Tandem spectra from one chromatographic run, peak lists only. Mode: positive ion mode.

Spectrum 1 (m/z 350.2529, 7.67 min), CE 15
strong (>30%): 151.040 166.063 171.118 173.095 191.075 193.048 194.097 199.151 203.074 209.013 209.081 224.167 251.105 310.228

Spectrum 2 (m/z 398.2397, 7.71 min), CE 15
strong (>30%): 398.240

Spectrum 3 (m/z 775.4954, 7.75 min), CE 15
strong (>30%): 186.912 221.002 302.163 321.059 403.171 407.287 425.798 474.763 520.811 530.380 559.738 593.493 614.791 619.436

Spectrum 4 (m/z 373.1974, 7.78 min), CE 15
strong (>30%): 106.085 189.054 209.128 224.151 288.289 289.285 289.297 292.204 298.275 302.182 318.833 358.250 359.209 370.397

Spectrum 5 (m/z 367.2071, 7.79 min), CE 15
strong (>30%): 150.029 167.072 175.077 190.065 200.098 209.870 247.988 285.689 311.119 334.790 335.674 350.233 353.150 353.171

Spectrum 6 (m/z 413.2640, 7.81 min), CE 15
strong (>30%): 172.084 203.142 241.162 247.111 263.179 283.142 283.878 297.257 298.172 372.166 373.200 374.205 375.206 413.262

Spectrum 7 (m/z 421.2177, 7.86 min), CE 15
strong (>30%): 113.024 117.070 119.081 163.933 178.080 184.096 199.048 200.090 221.082 240.036 261.136 273.149 363.256 385.219

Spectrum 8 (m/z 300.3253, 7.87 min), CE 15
strong (>30%): 133.103 153.072 155.083 157.085 163.924 166.068 171.115 181.104 185.075 201.126 229.116 238.017 286.254 290.873

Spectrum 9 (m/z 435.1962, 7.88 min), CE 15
strong (>30%): 126.971 141.069 150.987 181.088 187.013 199.021 217.092 251.046 259.167 260.175 281.114 283.062 337.170 435.191

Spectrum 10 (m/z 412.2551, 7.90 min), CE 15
strong (>30%): 412.255
weak (<5%): 110.844 115.859 135.074 147.919 157.067 187.117 205.865 211.981 236.153 316.033 374.696 401.141 405.977

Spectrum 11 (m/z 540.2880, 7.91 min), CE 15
strong (>30%): 359.404 365.265 540.281 540.292
medium (5-30%): 216.043 245.046 302.076 308.145 339.143 441.123 441.371 459.097 476.313 495.429

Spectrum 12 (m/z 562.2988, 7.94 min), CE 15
strong (>30%): 155.069 250.828 296.077 322.869 349.046 387.214 406.808 450.958 469.116 474.729 498.189 534.405 543.331 545.135

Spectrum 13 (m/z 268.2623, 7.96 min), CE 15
strong (>30%): 126.088 134.066 148.073 167.843 187.047 200.136 214.166 220.094 231.219 240.113 241.078 252.031 253.179 254.281

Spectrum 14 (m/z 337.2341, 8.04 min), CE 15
strong (>30%): 337.235
medium (5-30%): 103.025 137.014 149.098 155.059 190.851 191.085 210.144 249.929 286.043 298.148 324.820 326.834 326.982

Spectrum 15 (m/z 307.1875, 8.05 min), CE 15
strong (>30%): 147.089 162.996 184.881 202.228 210.878 228.113 243.071 269.142 281.192 282.261 289.221 291.866 304.043 307.187

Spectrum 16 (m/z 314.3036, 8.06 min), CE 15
strong (>30%): 118.078 142.081 158.892 177.100 179.071 185.085 196.083 205.087 237.026 243.179 255.161 256.164 271.777 297.301

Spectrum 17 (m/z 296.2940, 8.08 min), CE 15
strong (>30%): 112.920 152.061 156.885 176.857 210.104 215.891 216.881 217.024 221.113 241.104 254.245 259.165 266.821 269.222

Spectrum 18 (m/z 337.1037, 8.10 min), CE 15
strong (>30%): 110.088 136.091 142.845 150.056 160.123 183.026 237.018 253.024 264.180 276.340 279.235 337.103
medium (5-30%): 237.214 243.153

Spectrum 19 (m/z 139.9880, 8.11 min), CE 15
strong (>30%): 115.054

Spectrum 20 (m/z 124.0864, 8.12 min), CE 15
strong (>30%): 114.556 124.084

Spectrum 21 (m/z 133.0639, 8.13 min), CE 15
strong (>30%): 132.054 133.078

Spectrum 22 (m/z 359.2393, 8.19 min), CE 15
strong (>30%): 359.239
weak (<5%): 143.083 286.179 339.998 343.186

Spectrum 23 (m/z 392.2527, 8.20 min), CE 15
strong (>30%): 308.195 352.274 374.238
medium (5-30%): 107.049 141.875 149.022 207.112 209.117 219.023 224.141 250.794 286.845 332.141 375.230

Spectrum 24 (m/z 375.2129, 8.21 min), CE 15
strong (>30%): 146.100 157.009 204.888 209.146 218.959 222.905 223.212 226.990 229.158 230.139 240.237 249.187 282.117 311.134

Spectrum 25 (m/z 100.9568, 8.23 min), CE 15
strong (>30%): 101.287

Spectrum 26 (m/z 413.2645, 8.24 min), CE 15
strong (>30%): 127.067 153.148 235.155 246.222 271.203 301.137 308.747 309.075 329.126 345.735 357.145 380.285 396.746 406.053

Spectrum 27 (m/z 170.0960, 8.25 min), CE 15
strong (>30%): 129.074 144.078 170.095

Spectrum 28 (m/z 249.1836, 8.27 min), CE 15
strong (>30%): 112.108 119.084 133.913 145.032 147.071 148.095 149.022 150.917 156.040 181.829 188.085 192.112 207.118 233.123

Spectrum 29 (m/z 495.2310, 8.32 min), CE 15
strong (>30%): 124.990 139.088 222.907 237.220 242.043 289.280 311.261 312.158 322.206 326.086 349.269 358.145 360.887 425.218

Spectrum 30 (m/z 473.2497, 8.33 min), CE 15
strong (>30%): 128.949 184.887 200.865 201.157 221.983 297.914 317.009 339.107 353.170 355.150 380.831 408.759 457.197 473.246

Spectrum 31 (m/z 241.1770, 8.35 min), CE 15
strong (>30%): 129.953 145.100 159.077 162.989 178.076 200.201 213.127 214.125 226.085
medium (5-30%): 154.073

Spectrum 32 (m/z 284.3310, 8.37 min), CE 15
strong (>30%): 284.331
medium (5-30%): 114.973 118.974 132.910 139.896 168.878 177.984 199.878 215.089 226.865 246.045 247.127 253.206 278.849

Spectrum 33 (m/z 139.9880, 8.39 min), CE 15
strong (>30%): 110.417

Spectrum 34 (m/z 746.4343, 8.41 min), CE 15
strong (>30%): 746.432
weak (<5%): 135.002 425.727 469.078 556.042 583.342 629.196 649.888 681.380 700.577 704.683 723.907 738.125 743.500

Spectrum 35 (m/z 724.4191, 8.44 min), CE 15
strong (>30%): 724.420
medium (5-30%): 423.741 694.196 702.114
weak (<5%): 197.947 228.741 277.252 307.858 437.747 520.092 587.368 654.347 705.456 719.606

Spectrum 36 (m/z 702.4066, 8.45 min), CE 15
strong (>30%): 702.402 702.415
weak (<5%): 249.052 274.140 291.010 340.859 343.325 383.347 401.435 446.945 554.217 651.376 681.726 693.227

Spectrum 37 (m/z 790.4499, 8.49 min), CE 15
strong (>30%): 790.456
medium (5-30%): 184.892 233.180 358.143 364.447 400.817 420.318 549.068 567.803 609.215 612.613 660.590 752.091 773.446

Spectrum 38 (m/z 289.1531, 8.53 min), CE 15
strong (>30%): 133.061 138.102 163.016 181.998 187.960 193.951 249.053 255.937

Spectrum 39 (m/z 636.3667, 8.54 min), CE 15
strong (>30%): 248.177 371.082 417.881 418.313 462.957 473.517 519.312 527.497 570.498 579.697 581.242
medium (5-30%): 376.935 532.060 560.365

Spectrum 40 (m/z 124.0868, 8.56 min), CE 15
strong (>30%): 100.067 100.276 100.495 103.580 106.609 107.826 113.309 113.406 113.716 117.346 117.430 117.491 119.381 122.180

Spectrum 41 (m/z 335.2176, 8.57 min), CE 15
strong (>30%): 126.126 163.079 178.129 208.198 215.069 244.068 253.064 271.184 286.118 302.182 335.219
medium (5-30%): 177.091 236.984 299.792

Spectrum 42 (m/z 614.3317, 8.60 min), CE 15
strong (>30%): 614.334
weak (<5%): 116.982 193.097 199.098 218.841 226.878 227.171 349.198 399.764 447.905 488.785 502.455 550.754 557.729

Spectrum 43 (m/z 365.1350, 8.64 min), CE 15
strong (>30%): 365.135
medium (5-30%): 109.038 126.157 131.174 166.922 211.086 240.043 258.276 307.061 316.866 326.714 331.932 348.365 352.985

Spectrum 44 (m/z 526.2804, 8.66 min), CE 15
strong (>30%): 526.279
medium (5-30%): 159.093 214.010 221.090 239.820 261.081 316.873 341.651 342.896 385.174 411.906 415.151 427.235 466.882

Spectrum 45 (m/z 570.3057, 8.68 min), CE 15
strong (>30%): 113.061 146.029 184.886 269.247 378.133 390.853 399.078 402.936 419.877 433.192 456.852 459.132 497.267 499.239

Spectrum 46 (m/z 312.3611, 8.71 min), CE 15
strong (>30%): 117.071 192.842 291.049 312.362
medium (5-30%): 100.971 149.027 161.031 222.232 226.807 258.709 262.287 274.912 284.763 309.205

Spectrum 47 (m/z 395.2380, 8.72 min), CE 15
strong (>30%): 209.116 225.084 331.196 346.275 349.236 357.145
medium (5-30%): 117.070 120.056 157.908 213.058 237.120 273.933 354.160 395.237

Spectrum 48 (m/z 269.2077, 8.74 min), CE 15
strong (>30%): 149.057 161.072 169.104 184.996 229.161 253.139
medium (5-30%): 135.068 166.931 181.101 185.098 187.119 212.149 255.156

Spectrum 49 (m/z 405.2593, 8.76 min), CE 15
strong (>30%): 405.260
weak (<5%): 102.956 173.032 181.895 279.147 285.852 306.890 346.914 364.898 378.405 382.779 390.191 399.900 403.273

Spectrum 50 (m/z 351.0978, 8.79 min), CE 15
strong (>30%): 118.055 186.219 220.088 235.063 265.055 296.167 304.860 316.780 336.219

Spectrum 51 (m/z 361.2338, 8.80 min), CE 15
strong (>30%): 105.000 105.036 184.862 192.941 195.033 201.871 239.052 254.237 268.305 322.042 322.104 327.189 344.321 361.232

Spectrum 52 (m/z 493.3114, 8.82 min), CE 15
strong (>30%): 190.986 214.102 227.200 234.902 254.936 288.923 311.130 349.083 350.964 397.965 402.305 409.807 431.212 493.307

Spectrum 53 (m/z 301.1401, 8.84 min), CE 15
strong (>30%): 112.869 132.019 139.020 176.029 186.833 201.082 235.056 239.111 240.165 255.156 268.052 283.281 290.873 301.138

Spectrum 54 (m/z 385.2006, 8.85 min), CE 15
strong (>30%): 184.889 194.893 200.865 221.057 278.208 296.323 296.334 330.184 339.298 355.215
medium (5-30%): 297.335 303.151 335.010 345.775

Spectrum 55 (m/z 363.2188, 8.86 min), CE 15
strong (>30%): 124.989 149.092 167.084 179.981 184.888 217.994 223.183 226.094 289.153 299.238 306.132 325.267 326.338 346.213

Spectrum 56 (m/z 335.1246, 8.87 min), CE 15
strong (>30%): 139.075 162.126 181.102 188.115 235.124 237.111 252.097 254.852 270.243 294.352 296.156 304.909 317.203 335.122

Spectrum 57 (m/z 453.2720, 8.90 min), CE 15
strong (>30%): 118.998 184.892 204.066 222.903 296.212 329.212 336.168 353.053 354.264 362.765 366.977 386.187 438.186 453.272

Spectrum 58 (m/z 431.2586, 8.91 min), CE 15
strong (>30%): 118.972 279.126 286.836 311.290 311.299 375.375
medium (5-30%): 123.116 193.933 267.852 271.886 275.278 313.292 347.289 381.327

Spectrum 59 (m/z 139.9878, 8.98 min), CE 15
strong (>30%): 105.051 113.929 116.887 117.982 121.163 125.043 125.962 128.049 135.035 136.036 137.113

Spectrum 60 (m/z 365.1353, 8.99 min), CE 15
strong (>30%): 222.906 300.861 327.077
medium (5-30%): 146.070 178.075 184.890 198.994 210.096 210.941 275.058 299.082 338.254 346.027 365.140

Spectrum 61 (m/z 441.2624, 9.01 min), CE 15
strong (>30%): 100.939 114.968 173.074 175.034 183.063 200.109 239.011 240.877 312.390 330.906 333.206 356.944 363.754 376.153

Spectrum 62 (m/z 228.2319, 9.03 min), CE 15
strong (>30%): 130.026 131.064 132.131 134.018 138.820 139.049 172.914 181.145 188.195 190.103 212.078 215.759 215.830 228.233

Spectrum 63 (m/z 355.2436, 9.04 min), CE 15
strong (>30%): 163.074 228.079 232.932 321.180 355.246
medium (5-30%): 101.965 103.880 110.140 190.891 199.019 254.243 282.153 299.086 333.231

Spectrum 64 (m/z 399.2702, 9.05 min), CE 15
strong (>30%): 107.085 121.101 177.122 189.000 200.863 255.231 281.244 283.261 334.257 355.203 357.165 361.171 383.277 385.186

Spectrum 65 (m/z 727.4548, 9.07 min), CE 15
strong (>30%): 727.456
medium (5-30%): 112.895 184.889 232.966 343.220 353.158 410.971 482.730 483.357 532.205 532.929 547.788 574.865 694.897

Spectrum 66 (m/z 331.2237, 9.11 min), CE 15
strong (>30%): 331.222
medium (5-30%): 101.131 110.970 149.925 160.951 165.023 217.104 246.910 287.297 298.060 298.263 302.748 314.268 320.162

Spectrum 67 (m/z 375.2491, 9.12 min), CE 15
strong (>30%): 375.251
medium (5-30%): 184.886 303.037 358.733
weak (<5%): 114.933 171.960 202.069 232.765 240.762 249.111 268.121 289.149 326.030 340.164

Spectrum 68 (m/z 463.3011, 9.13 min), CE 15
strong (>30%): 463.301
medium (5-30%): 184.889 199.095 273.844 338.161 366.409
weak (<5%): 128.951 171.065 295.717 336.839 377.200 380.790 384.726 421.288

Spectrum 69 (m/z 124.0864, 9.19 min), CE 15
strong (>30%): 109.040

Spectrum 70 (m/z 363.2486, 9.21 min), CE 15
strong (>30%): 149.023 152.898 163.074 182.894 192.913 195.887 229.079 234.128 254.287 306.200 309.081 326.840 327.304 331.962

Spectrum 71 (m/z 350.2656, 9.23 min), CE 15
strong (>30%): 212.096
medium (5-30%): 103.048 135.939 163.996 179.072 194.986 195.102 196.241 202.823 234.279 240.274 253.196 330.233 343.163

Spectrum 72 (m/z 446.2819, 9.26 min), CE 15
strong (>30%): 134.971 208.939 209.075 219.976 222.064 231.001 247.228 252.992 263.203 276.823 310.837 362.272 405.196 434.010

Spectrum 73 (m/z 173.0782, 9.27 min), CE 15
strong (>30%): 106.054 106.068 117.057 132.068 133.094 135.089 144.079

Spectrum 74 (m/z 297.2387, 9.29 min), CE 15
strong (>30%): 135.007 144.080 161.089 172.897 185.890 209.120 212.073 224.897 229.154 254.092 256.033 256.264 257.206 276.954

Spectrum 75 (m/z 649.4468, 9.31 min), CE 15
strong (>30%): 649.446
weak (<5%): 184.888 186.082 217.064 328.992 346.764 400.022 414.991 492.656 513.394 548.743 611.407 616.743 625.488

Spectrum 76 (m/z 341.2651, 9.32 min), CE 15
strong (>30%): 203.206 226.193 229.185 341.263 341.270
medium (5-30%): 117.078 128.143 134.099 158.067 211.758 240.234 255.870 289.182 301.081

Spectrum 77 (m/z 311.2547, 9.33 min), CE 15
strong (>30%): 115.054 128.049 174.016 184.984 185.088 185.888 253.116 265.017 270.197 271.066 311.250
medium (5-30%): 207.120 293.157

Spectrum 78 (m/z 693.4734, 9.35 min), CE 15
strong (>30%): 352.902 693.467
medium (5-30%): 153.127 184.075 284.818 352.766 406.814 467.685 471.357 494.812 506.954 521.459 552.394 648.245

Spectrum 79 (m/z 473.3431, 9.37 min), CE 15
strong (>30%): 473.344
weak (<5%): 335.805 429.076 458.068

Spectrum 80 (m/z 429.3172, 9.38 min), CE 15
strong (>30%): 429.317
weak (<5%): 311.292

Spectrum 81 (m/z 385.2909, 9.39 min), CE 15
strong (>30%): 385.291
weak (<5%): 184.889 269.251 296.335 352.261 357.703

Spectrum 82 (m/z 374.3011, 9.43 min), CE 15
strong (>30%): 112.997 121.089 133.990 164.927 203.043 237.033 246.184 258.945 275.127 292.135 296.129 315.152 359.114 374.297

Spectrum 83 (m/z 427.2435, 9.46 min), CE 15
strong (>30%): 311.294 427.248
medium (5-30%): 238.141 279.811 301.139 309.277 311.085 329.282 344.860 351.099 386.260 395.254 407.430 407.668

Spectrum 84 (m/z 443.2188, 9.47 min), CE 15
strong (>30%): 244.869 270.887 282.121 288.897 311.294 319.167 323.391 335.128 344.818 401.159 409.241 416.114 419.419 440.423

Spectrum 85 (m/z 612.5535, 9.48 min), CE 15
strong (>30%): 133.091 200.864 217.134 252.139 255.230 283.267 324.874 325.808 340.087 360.750 364.760 430.756 484.004 518.886

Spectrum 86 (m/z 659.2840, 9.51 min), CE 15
strong (>30%): 102.962 233.751 271.978 331.963 403.478 659.285
medium (5-30%): 111.985 306.877 319.693 355.730 370.774 436.420 634.559 642.420

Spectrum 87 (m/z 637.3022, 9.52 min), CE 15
strong (>30%): 156.043 161.019 184.890 229.002 256.322 272.867 379.801 413.653 525.181 593.245 619.344 619.370 631.024 637.304

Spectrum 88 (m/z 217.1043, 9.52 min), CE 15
strong (>30%): 106.067 143.070 217.103
medium (5-30%): 118.063 122.093 131.084 136.101 139.028 158.057 173.214 174.129 176.120 177.051 189.103

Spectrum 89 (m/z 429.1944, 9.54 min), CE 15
strong (>30%): 311.296
medium (5-30%): 114.986 119.088 124.072 145.100 161.019 186.077 283.261 305.693 323.777 326.879 327.848 374.270 412.319

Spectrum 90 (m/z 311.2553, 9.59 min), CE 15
strong (>30%): 311.254
medium (5-30%): 184.073 227.059 236.273 273.922 306.853
weak (<5%): 115.987 165.908 193.060 203.816 228.778 236.755 258.078 302.794

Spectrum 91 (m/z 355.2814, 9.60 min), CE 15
strong (>30%): 355.282
weak (<5%): 147.092 150.057 172.110 212.091 232.969 269.179 276.944 283.812 290.106 296.180 317.109 324.994 339.207

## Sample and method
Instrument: Waters SYNAPT G2-S
